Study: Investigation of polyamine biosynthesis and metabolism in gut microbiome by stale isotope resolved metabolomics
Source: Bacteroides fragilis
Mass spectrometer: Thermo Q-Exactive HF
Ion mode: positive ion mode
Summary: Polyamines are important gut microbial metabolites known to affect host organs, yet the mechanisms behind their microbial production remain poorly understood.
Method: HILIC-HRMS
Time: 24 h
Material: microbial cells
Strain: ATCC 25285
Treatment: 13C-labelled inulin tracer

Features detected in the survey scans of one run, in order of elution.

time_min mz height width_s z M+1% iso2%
4.60 259.1122 3.2e5 32 - - -
4.61 136.0669 4.9e5 8 - - -
4.61 130.1591 4.8e5 73 - - -
4.61 310.3100 4.2e5 70 - - -
4.61 158.0923 4.0e5 14 - - -
4.61 135.9707 2.5e5 5 - - -
4.62 279.1589 6.6e5 66 - - -
4.62 336.3257 6.4e5 74 - - -
4.62 474.3991 5.8e5 12 - - -
4.62 278.1344 4.8e5 36 - - -
4.63 137.0588 1.7e6 12 - - -
4.63 355.3679 8.6e5 75 - - -
4.63 136.0556 5.1e5 12 - - -
4.63 291.1548 4.3e5 24 - - -
4.63 403.2323 3.1e5 48 - - -
4.64 60.0563 2.3e6 19 - - -
4.66 473.3958 1.9e6 12 - - -
4.66 59.0611 4.0e5 61 - - -
4.66 103.1314 3.5e5 29 - - -
4.66 216.1229 2.8e5 18 - - -
4.67 383.3991 4.0e5 29 - - -
4.67 542.2568 3.5e5 27 - - -
4.67 141.0785 3.4e5 13 - - -
4.68 324.1287 5.6e5 15 1 16 -
4.68 126.0662 2.9e5 11 - - -
4.69 324.0588 5.1e5 15 - - -
4.69 114.0614 3.3e5 5 - - -
4.69 166.0995 2.5e5 12 - - -
4.71 137.0457 5.6e5 12 - - -
4.71 136.0688 4.6e5 10 - - -
4.71 136.1712 2.3e5 7 - - -
4.72 231.1168 1.2e6 44 - - -
4.72 166.2077 4.8e5 7 - - -
4.72 164.1362 3.6e5 57 - - -
4.72 114.1356 3.1e5 8 - - -
4.73 249.1205 9.3e5 12 - - -
4.73 322.1618 5.9e5 11 - - -
4.74 166.0785 1.0e6 23 - - -
4.74 114.0616 6.4e5 4 - - -
4.74 114.0724 3.7e5 13 - - -
